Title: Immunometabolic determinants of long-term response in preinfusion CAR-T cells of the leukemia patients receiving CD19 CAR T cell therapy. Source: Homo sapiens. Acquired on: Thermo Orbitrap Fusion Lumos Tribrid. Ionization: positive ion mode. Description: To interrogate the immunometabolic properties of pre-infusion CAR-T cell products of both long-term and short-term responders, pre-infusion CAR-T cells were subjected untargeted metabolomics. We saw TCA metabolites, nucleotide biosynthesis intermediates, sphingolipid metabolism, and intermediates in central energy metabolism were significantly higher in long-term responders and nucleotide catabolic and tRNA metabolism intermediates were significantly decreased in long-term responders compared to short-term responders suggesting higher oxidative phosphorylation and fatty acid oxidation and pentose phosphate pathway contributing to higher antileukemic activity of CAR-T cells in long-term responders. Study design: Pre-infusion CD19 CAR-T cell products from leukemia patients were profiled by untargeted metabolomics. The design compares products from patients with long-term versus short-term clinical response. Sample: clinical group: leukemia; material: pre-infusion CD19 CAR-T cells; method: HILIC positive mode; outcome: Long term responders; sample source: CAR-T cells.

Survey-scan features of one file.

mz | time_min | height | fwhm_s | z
87.092 | 8.36 | 4.4e5 | 37 | -
405.209 | 8.36 | 2.5e5 | 5 | 1
200.044 | 8.36 | 1.3e5 | 3 | -
203.053 | 8.37 | 1.1e6 | 3 | 1
83.060 | 8.37 | 5.7e5 | 8 | -
383.116 | 8.37 | 1.9e5 | 3 | -
155.043 | 8.37 | 1.6e5 | 3 | -
177.025 | 8.38 | 3.4e5 | 7 | -
379.986 | 8.38 | 1.9e5 | 7 | -
131.118 | 8.40 | 1.1e6 | 3 | -
122.096 | 8.40 | 7.3e5 | 52 | -
198.053 | 8.40 | 3.9e5 | 7 | -
332.095 | 8.40 | 1.9e5 | 8 | -
198.085 | 8.40 | 1.5e5 | 6 | -
195.003 | 8.41 | 3.6e5 | 7 | -
475.083 | 8.41 | 1.6e5 | 6 | -
453.101 | 8.41 | 1.4e5 | 6 | -
431.119 | 8.41 | 1.1e5 | 5 | -
497.065 | 8.41 | 1.1e5 | 7 | -
176.103 | 8.42 | 3.0e5 | 5 | -
159.076 | 8.42 | 2.3e5 | 7 | -
378.133 | 8.42 | 1.5e5 | 6 | 1
365.105 | 8.43 | 1.0e6 | 7 | -
90.091 | 8.43 | 2.6e5 | 75 | -
87.055 | 8.43 | 2.6e5 | 54 | -
379.085 | 8.43 | 1.5e5 | 7 | -
361.183 | 8.45 | 1.8e5 | 7 | -
137.071 | 8.45 | 9.6e4 | 58 | -
131.118 | 8.46 | 1.1e6 | 4 | -
142.948 | 8.46 | 7.0e5 | 16 | -
140.002 | 8.46 | 6.5e5 | 34 | -
97.076 | 8.46 | 4.3e5 | 6 | -
158.012 | 8.46 | 2.4e5 | 43 | -
241.023 | 8.46 | 2.0e5 | 16 | -
366.109 | 8.46 | 1.4e5 | 6 | -
115.087 | 8.46 | 7.9e5 | 17 | -
214.969 | 8.46 | 5.8e5 | 4 | -
164.930 | 8.46 | 3.3e5 | 16 | -
262.907 | 8.46 | 1.6e5 | 8 | -
334.928 | 8.46 | 1.4e5 | 3 | -
367.121 | 8.46 | 1.0e5 | 6 | -
87.092 | 8.47 | 4.9e5 | 13 | -
83.060 | 8.48 | 6.2e5 | 5 | -
511.993 | 8.49 | 2.0e5 | 3 | -
562.032 | 8.49 | 1.5e5 | 2 | -
414.016 | 8.49 | 1.2e5 | 3 | -
260.197 | 8.50 | 1.3e5 | 9 | -
193.064 | 8.50 | 1.2e5 | 35 | -
540.050 | 8.50 | 1.0e5 | 3 | -
126.136 | 8.51 | 5.5e5 | 115 | -
739.097 | 8.51 | 2.9e5 | 7 | 1
384.115 | 8.51 | 2.3e5 | 4 | -
247.129 | 8.51 | 2.1e5 | 6 | 1
761.079 | 8.51 | 1.0e5 | 6 | -
258.110 | 8.52 | 3.1e5 | 8 | -
119.090 | 8.52 | 2.3e5 | 92 | -
427.045 | 8.52 | 2.1e5 | 8 | -
474.173 | 8.52 | 1.9e5 | 4 | -
386.026 | 8.52 | 1.9e5 | 7 | -
253.021 | 8.52 | 1.2e5 | 19 | -
173.165 | 8.52 | 1.1e5 | 4 | -
229.202 | 8.53 | 2.4e5 | 5 | -
87.018 | 8.53 | 2.0e5 | 6 | -
207.098 | 8.53 | 1.9e5 | 5 | -
403.990 | 8.53 | 1.7e5 | 8 | -
427.140 | 8.53 | 1.6e5 | 4 | -
212.078 | 8.53 | 1.5e5 | 5 | -
204.087 | 8.53 | 1.4e5 | 7 | -
372.084 | 8.53 | 1.4e5 | 5 | -
171.076 | 8.53 | 1.3e5 | 8 | -
166.067 | 8.53 | 1.3e5 | 19 | -
141.079 | 8.53 | 1.2e5 | 7 | -
202.089 | 8.53 | 9.9e4 | 9 | -
119.035 | 8.54 | 2.0e5 | 7 | -
249.073 | 8.54 | 1.4e5 | 7 | -
390.108 | 8.54 | 1.2e5 | 5 | -
115.086 | 8.55 | 7.2e5 | 4 | -
426.048 | 8.55 | 6.7e5 | 7 | -
87.017 | 8.55 | 2.4e5 | 7 | -
334.055 | 8.55 | 1.8e5 | 6 | -
468.095 | 8.55 | 1.7e5 | 6 | -
282.083 | 8.55 | 1.3e5 | 6 | -
457.008 | 8.55 | 1.2e5 | 10 | -
250.094 | 8.55 | 1.1e5 | 7 | -
152.057 | 8.55 | 1.0e5 | 5 | -
323.146 | 8.55 | 9.4e4 | 13 | -
246.110 | 8.56 | 7.1e5 | 8 | 1
137.059 | 8.56 | 5.7e5 | 8 | -
358.104 | 8.56 | 3.1e5 | 6 | -
345.071 | 8.56 | 2.6e5 | 10 | -
263.089 | 8.56 | 2.4e5 | 8 | -
144.150 | 8.56 | 2.1e5 | 5 | -
264.073 | 8.56 | 2.1e5 | 8 | -
121.084 | 8.56 | 1.9e5 | 98 | -
178.072 | 8.56 | 1.5e5 | 14 | -
343.055 | 8.56 | 1.5e5 | 7 | -
248.091 | 8.57 | 4.6e5 | 8 | -
248.078 | 8.57 | 2.6e5 | 8 | -
164.057 | 8.57 | 2.3e5 | 8 | -
372.057 | 8.57 | 2.1e5 | 9 | -
284.099 | 8.57 | 1.5e5 | 9 | -
588.111 | 8.57 | 1.4e5 | 6 | -
265.104 | 8.57 | 1.4e5 | 8 | -
316.044 | 8.57 | 1.2e5 | 7 | -
160.062 | 8.57 | 9.3e4 | 7 | -
380.149 | 8.58 | 7.0e5 | 5 | 1
178.286 | 8.58 | 1.9e5 | 8 | -
106.086 | 8.58 | 1.6e5 | 51 | -
355.069 | 8.58 | 1.6e5 | 8 | -
248.124 | 8.59 | 5.7e5 | 9 | 1
490.011 | 8.59 | 2.6e5 | 9 | -
147.022 | 8.59 | 2.0e5 | 18 | -
511.993 | 8.59 | 1.9e5 | 5 | -
99.092 | 8.59 | 1.7e5 | 5 | -
230.114 | 8.59 | 1.1e5 | 9 | -
231.098 | 8.59 | 1.0e5 | 8 | -
247.109 | 8.60 | 1.3e5 | 5 | -
137.071 | 8.60 | 1.2e5 | 13 | -
83.060 | 8.61 | 6.1e5 | 5 | -
358.068 | 8.61 | 1.0e5 | 5 | -
97.028 | 8.62 | 6.7e5 | 2 | -
694.087 | 8.63 | 7.0e5 | 5 | 1
672.106 | 8.63 | 2.0e5 | 5 | -
228.020 | 8.64 | 7.2e5 | 21 | -
83.060 | 8.64 | 5.5e5 | 4 | -
361.066 | 8.64 | 3.2e5 | 10 | 1
183.094 | 8.64 | 2.5e5 | 17 | -
716.069 | 8.64 | 1.9e5 | 6 | -
213.016 | 8.64 | 1.4e5 | 4 | -
649.079 | 8.65 | 8.6e5 | 4 | 1
671.061 | 8.65 | 7.9e5 | 4 | 1
210.993 | 8.65 | 5.3e5 | 19 | -
229.004 | 8.65 | 3.4e5 | 17 | -
162.076 | 8.65 | 3.0e5 | 7 | -
177.087 | 8.65 | 1.6e5 | 7 | -
342.070 | 8.65 | 1.4e5 | 5 | -
381.100 | 8.65 | 1.4e5 | 14 | -
186.993 | 8.65 | 1.3e5 | 15 | -
113.034 | 8.65 | 1.1e5 | 8 | -
227.066 | 8.65 | 1.1e5 | 4 | -
693.042 | 8.66 | 3.7e5 | 4 | 1
167.090 | 8.66 | 2.6e5 | 171 | -
393.109 | 8.66 | 1.7e5 | 7 | -
363.166 | 8.66 | 1.2e5 | 4 | -
466.984 | 8.67 | 4.0e5 | 6 | -
218.114 | 8.67 | 2.8e5 | 5 | -
404.017 | 8.67 | 1.4e5 | 6 | -
401.159 | 8.67 | 1.3e5 | 7 | -
200.023 | 8.67 | 1.3e5 | 30 | -
390.989 | 8.67 | 1.3e5 | 5 | -
262.129 | 8.67 | 1.3e5 | 4 | -
423.141 | 8.67 | 1.1e5 | 7 | -
138.058 | 8.67 | 1.1e5 | 31 | -
386.047 | 8.67 | 1.0e5 | 7 | -
205.004 | 8.67 | 1.0e5 | 17 | -
251.070 | 8.68 | 7.3e5 | 5 | 1
140.002 | 8.68 | 6.2e5 | 9 | -
148.060 | 8.68 | 4.0e5 | 2 | -
157.975 | 8.68 | 2.9e5 | 22 | -
488.966 | 8.68 | 2.4e5 | 5 | -
164.930 | 8.68 | 1.4e5 | 6 | -
338.182 | 8.68 | 1.1e5 | 4 | -
199.999 | 8.68 | 1.0e5 | 49 | -
274.990 | 8.68 | 1.3e5 | 6 | -
242.186 | 8.68 | 1.0e5 | 4 | -
181.029 | 8.69 | 5.2e5 | 43 | -
87.092 | 8.69 | 4.9e5 | 13 | -
165.051 | 8.69 | 2.0e5 | 44 | -
159.970 | 8.69 | 1.1e5 | 21 | -
268.140 | 8.70 | 1.8e5 | 4 | -
170.092 | 8.70 | 1.6e5 | 6 | -
255.065 | 8.70 | 1.4e5 | 4 | -
236.998 | 8.70 | 1.4e5 | 4 | -
175.985 | 8.70 | 1.3e5 | 10 | -
180.979 | 8.70 | 1.2e5 | 45 | -
97.076 | 8.71 | 3.9e5 | 7 | -
274.187 | 8.71 | 2.7e5 | 4 | -
472.096 | 8.71 | 2.6e5 | 4 | -
311.983 | 8.71 | 2.3e5 | 3 | -
241.023 | 8.71 | 1.3e5 | 5 | -
227.034 | 8.71 | 1.2e5 | 3 | -
203.150 | 8.72 | 5.7e5 | 3 | 1
192.024 | 8.72 | 5.5e5 | 3 | -
393.018 | 8.72 | 4.7e5 | 3 | -
182.079 | 8.72 | 1.6e5 | 2 | -
159.028 | 8.72 | 1.4e5 | 2 | -
333.061 | 8.72 | 1.4e5 | 2 | -
264.001 | 8.72 | 1.2e5 | 3 | -
142.948 | 8.73 | 7.7e5 | 6 | -
262.907 | 8.73 | 4.4e5 | 3 | -
352.055 | 8.73 | 4.2e5 | 3 | -
496.107 | 8.73 | 2.9e5 | 3 | -
490.995 | 8.73 | 2.1e5 | 3 | -
365.112 | 8.73 | 2.1e5 | 3 | -
351.033 | 8.73 | 1.9e5 | 3 | -
290.001 | 8.73 | 1.9e5 | 3 | -
382.866 | 8.73 | 1.4e5 | 2 | -
283.984 | 8.73 | 1.2e5 | 3 | -
148.068 | 8.74 | 4.7e5 | 4 | 1
148.066 | 8.74 | 2.9e5 | 5 | -
380.858 | 8.74 | 2.9e5 | 2 | -
381.961 | 8.74 | 1.6e5 | 3 | -
148.051 | 8.74 | 1.6e5 | 6 | -
131.034 | 8.74 | 1.6e5 | 5 | -
85.028 | 8.74 | 1.5e5 | 4 | -
346.910 | 8.74 | 1.4e5 | 3 | -
301.957 | 8.74 | 1.0e5 | 4 | -
178.283 | 8.75 | 1.4e5 | 4 | -
358.876 | 8.76 | 4.7e5 | 12 | -
148.053 | 8.76 | 3.8e5 | 5 | -
647.916 | 8.76 | 1.1e5 | 3 | -
531.034 | 8.76 | 9.9e4 | 3 | -
512.020 | 8.76 | 9.6e4 | 3 | -
131.118 | 8.77 | 9.4e5 | 5 | -
465.937 | 8.77 | 3.4e5 | 3 | -
170.042 | 8.77 | 3.3e5 | 4 | -
428.017 | 8.77 | 2.4e5 | 3 | -
330.041 | 8.77 | 2.3e5 | 4 | -
188.176 | 8.77 | 1.8e5 | 5 | -
703.846 | 8.77 | 9.9e4 | 3 | -
563.913 | 8.78 | 5.1e5 | 3 | 1
233.059 | 8.78 | 1.6e5 | 6 | -
585.895 | 8.78 | 1.3e5 | 3 | -
179.049 | 8.79 | 2.2e5 | 6 | -
625.967 | 8.79 | 1.4e5 | 4 | -
216.145 | 8.79 | 1.2e5 | 5 | -
356.076 | 8.79 | 1.2e5 | 4 | -
490.071 | 8.79 | 1.2e5 | 4 | -
291.065 | 8.79 | 1.1e5 | 5 | -
420.897 | 8.81 | 6.4e5 | 7 | 1
433.887 | 8.81 | 2.8e5 | 6 | -
556.793 | 8.81 | 2.5e5 | 6 | -
476.827 | 8.81 | 2.3e5 | 6 | -
196.961 | 8.81 | 2.2e5 | 4 | -
578.775 | 8.81 | 2.0e5 | 9 | -
658.742 | 8.81 | 1.1e5 | 6 | -
602.877 | 8.81 | 1.0e5 | 10 | -
124.052 | 8.82 | 5.3e5 | 27 | 1
460.824 | 8.82 | 3.4e5 | 10 | -
654.770 | 8.82 | 1.9e5 | 5 | -
396.861 | 8.82 | 1.9e5 | 8 | -
786.163 | 8.82 | 1.3e5 | 4 | 1
430.862 | 8.82 | 3.8e5 | 13 | -
518.874 | 8.82 | 3.7e5 | 7 | 1
522.845 | 8.82 | 3.2e5 | 9 | 1
598.840 | 8.82 | 2.1e5 | 5 | -
353.921 | 8.82 | 1.4e5 | 8 | -
98.984 | 8.83 | 7.6e5 | 5 | -
386.949 | 8.83 | 2.3e5 | 13 | -
448.835 | 8.83 | 1.4e5 | 8 | -
120.966 | 8.83 | 1.3e5 | 7 | -
514.837 | 8.83 | 1.2e5 | 4 | -
364.967 | 8.84 | 4.3e5 | 10 | 1
442.879 | 8.84 | 2.6e5 | 12 | 1
462.944 | 8.85 | 1.6e5 | 8 | -
540.856 | 8.85 | 1.1e5 | 9 | -
540.833 | 8.85 | 1.1e5 | 7 | -
97.076 | 8.86 | 3.3e5 | 6 | -
391.884 | 8.86 | 1.3e5 | 14 | -
332.885 | 8.87 | 2.3e5 | 16 | -
340.931 | 8.87 | 2.2e5 | 11 | -
350.858 | 8.87 | 1.9e5 | 14 | -
295.903 | 8.87 | 1.0e5 | 15 | -
498.809 | 8.87 | 9.7e4 | 12 | -
324.928 | 8.88 | 4.8e5 | 12 | -
293.908 | 8.88 | 2.5e5 | 16 | -
414.884 | 8.88 | 1.6e5 | 12 | -
284.053 | 8.88 | 1.3e5 | 5 | -
222.980 | 8.88 | 1.1e5 | 13 | -
240.925 | 8.88 | 1.1e5 | 16 | -
188.139 | 8.89 | 4.8e5 | 6 | 1
143.118 | 8.89 | 2.9e5 | 8 | -
131.118 | 8.90 | 9.9e5 | 5 | -
87.092 | 8.90 | 4.4e5 | 7 | -
219.098 | 8.90 | 3.6e5 | 4 | -
245.113 | 8.90 | 2.1e5 | 4 | -
275.935 | 8.90 | 1.8e5 | 18 | -
422.905 | 8.90 | 1.3e5 | 12 | -
357.250 | 8.91 | 1.2e5 | 5 | -
293.098 | 8.92 | 8.5e5 | 6 | 1
506.039 | 8.92 | 2.2e5 | 5 | 1
246.109 | 8.92 | 1.6e5 | 4 | -
83.060 | 8.93 | 6.0e5 | 39 | -
369.250 | 8.93 | 3.0e5 | 5 | 1
368.023 | 8.93 | 2.4e5 | 5 | -
246.181 | 8.93 | 2.2e5 | 4 | -
528.021 | 8.93 | 2.0e5 | 5 | -
116.034 | 8.93 | 1.5e5 | 7 | -
647.111 | 8.93 | 9.6e4 | 3 | -
249.108 | 8.94 | 5.2e5 | 4 | 1
306.076 | 8.94 | 1.6e5 | 5 | -
88.039 | 8.95 | 2.0e5 | 9 | -
205.035 | 8.95 | 1.8e5 | 8 | -
180.088 | 8.96 | 7.1e5 | 4 | -
174.124 | 8.96 | 3.7e5 | 7 | -
223.083 | 8.96 | 3.5e5 | 8 | 1
188.092 | 8.96 | 2.7e5 | 7 | -
262.907 | 8.96 | 2.4e5 | 10 | -
260.053 | 8.96 | 9.4e4 | 6 | -
506.006 | 8.97 | 2.0e5 | 4 | -
687.117 | 8.97 | 1.8e5 | 4 | -
101.071 | 8.97 | 4.2e5 | 20 | -
231.098 | 8.97 | 3.5e5 | 4 | -
236.957 | 8.97 | 1.7e5 | 14 | -
522.009 | 8.97 | 1.1e5 | 3 | -
749.104 | 8.97 | 1.0e5 | 3 | -
546.045 | 8.98 | 2.7e5 | 4 | 1
568.027 | 8.98 | 2.2e5 | 4 | 1
202.001 | 8.98 | 1.1e5 | 6 | -
727.123 | 8.99 | 3.5e5 | 3 | -
408.029 | 8.99 | 2.4e5 | 4 | -
473.119 | 8.99 | 1.2e5 | 4 | -
546.111 | 8.99 | 9.3e4 | 4 | -
243.027 | 9.00 | 3.3e5 | 4 | -
283.019 | 9.00 | 3.1e5 | 3 | -
431.073 | 9.00 | 2.1e5 | 4 | -
355.092 | 9.00 | 1.4e5 | 3 | -
124.052 | 9.01 | 6.7e5 | 8 | -
336.140 | 9.01 | 2.8e5 | 4 | -
465.104 | 9.01 | 1.8e5 | 2 | -
113.046 | 9.01 | 1.4e5 | 6 | -
153.041 | 9.01 | 1.4e5 | 6 | -
308.064 | 9.01 | 1.0e5 | 4 | -
145.050 | 9.01 | 1.0e5 | 7 | -
125.000 | 9.02 | 5.6e5 | 9 | -
403.082 | 9.02 | 5.1e5 | 3 | 1
261.030 | 9.02 | 5.0e5 | 7 | -
501.059 | 9.02 | 3.1e5 | 3 | -
513.015 | 9.02 | 3.0e5 | 8 | -
205.082 | 9.02 | 2.3e5 | 4 | -
263.089 | 9.02 | 2.3e5 | 5 | -
744.157 | 9.02 | 2.3e5 | 2 | -
344.119 | 9.02 | 1.9e5 | 8 | -
345.106 | 9.02 | 1.7e5 | 4 | -
505.084 | 9.02 | 1.4e5 | 5 | -
252.020 | 9.03 | 1.1e6 | 42 | -
492.156 | 9.03 | 8.8e5 | 5 | 1
96.044 | 9.03 | 3.8e5 | 110 | -
122.081 | 9.03 | 2.9e5 | 50 | -
722.176 | 9.03 | 2.9e5 | 3 | -
664.116 | 9.03 | 1.7e5 | 3 | -
761.192 | 9.03 | 1.6e5 | 6 | -
495.042 | 9.03 | 1.1e5 | 8 | -
274.104 | 9.03 | 1.0e5 | 5 | -
479.065 | 9.03 | 9.8e4 | 8 | -
682.170 | 9.03 | 9.8e4 | 3 | -
156.042 | 9.04 | 4.1e5 | 10 | -
381.071 | 9.04 | 4.0e5 | 7 | -
143.034 | 9.04 | 2.4e5 | 3 | -
398.078 | 9.04 | 1.6e5 | 8 | -
239.106 | 9.04 | 1.5e5 | 6 | -
415.038 | 9.04 | 1.3e5 | 6 | -
381.137 | 9.04 | 1.3e5 | 4 | -
337.143 | 9.04 | 9.5e4 | 7 | -
174.076 | 9.05 | 6.8e5 | 5 | 1
73.028 | 9.05 | 5.4e5 | 5 | -
161.044 | 9.05 | 4.5e5 | 4 | -
328.124 | 9.05 | 4.0e5 | 5 | -
178.284 | 9.05 | 3.6e5 | 4 | -
103.039 | 9.05 | 3.6e5 | 5 | -
87.044 | 9.05 | 3.4e5 | 5 | -
229.004 | 9.05 | 3.4e5 | 42 | -
506.171 | 9.05 | 2.9e5 | 6 | 1
390.160 | 9.05 | 2.7e5 | 5 | -
333.079 | 9.05 | 1.7e5 | 8 | -
99.044 | 9.05 | 1.5e5 | 6 | -
514.153 | 9.05 | 1.3e5 | 5 | -
81.033 | 9.05 | 1.3e5 | 5 | -
312.129 | 9.05 | 1.2e5 | 4 | -
175.144 | 9.05 | 9.9e4 | 4 | -
305.085 | 9.06 | 1.1e6 | 7 | -
247.094 | 9.06 | 1.0e6 | 7 | 1
404.176 | 9.06 | 8.9e5 | 5 | 1
335.095 | 9.06 | 8.0e5 | 8 | 1
228.020 | 9.06 | 7.6e5 | 42 | -
210.993 | 9.06 | 5.5e5 | 41 | -
265.092 | 9.06 | 5.1e5 | 4 | -
282.118 | 9.06 | 4.3e5 | 4 | -
143.034 | 9.06 | 3.4e5 | 2 | -
295.103 | 9.06 | 3.1e5 | 5 | -
214.092 | 9.06 | 3.0e5 | 4 | -
417.172 | 9.06 | 2.5e5 | 4 | -
773.148 | 9.06 | 2.0e5 | 4 | 1
734.256 | 9.06 | 1.7e5 | 4 | 1
163.060 | 9.06 | 1.7e5 | 4 | -
468.057 | 9.06 | 1.6e5 | 5 | -
113.023 | 9.06 | 1.5e5 | 5 | -
322.070 | 9.06 | 1.4e5 | 7 | -
365.127 | 9.06 | 1.3e5 | 5 | -
196.082 | 9.06 | 1.3e5 | 4 | -
241.071 | 9.06 | 1.1e5 | 5 | -
202.089 | 9.06 | 1.1e5 | 4 | -
234.097 | 9.06 | 1.0e5 | 5 | -
298.113 | 9.06 | 9.6e4 | 5 | -
156.066 | 9.06 | 9.3e4 | 5 | -
276.119 | 9.07 | 8.5e5 | 4 | 1
582.061 | 9.07 | 2.6e5 | 5 | -
72.081 | 9.07 | 1.8e5 | 17 | -
186.993 | 9.07 | 1.6e5 | 24 | -
310.114 | 9.07 | 1.5e5 | 22 | -
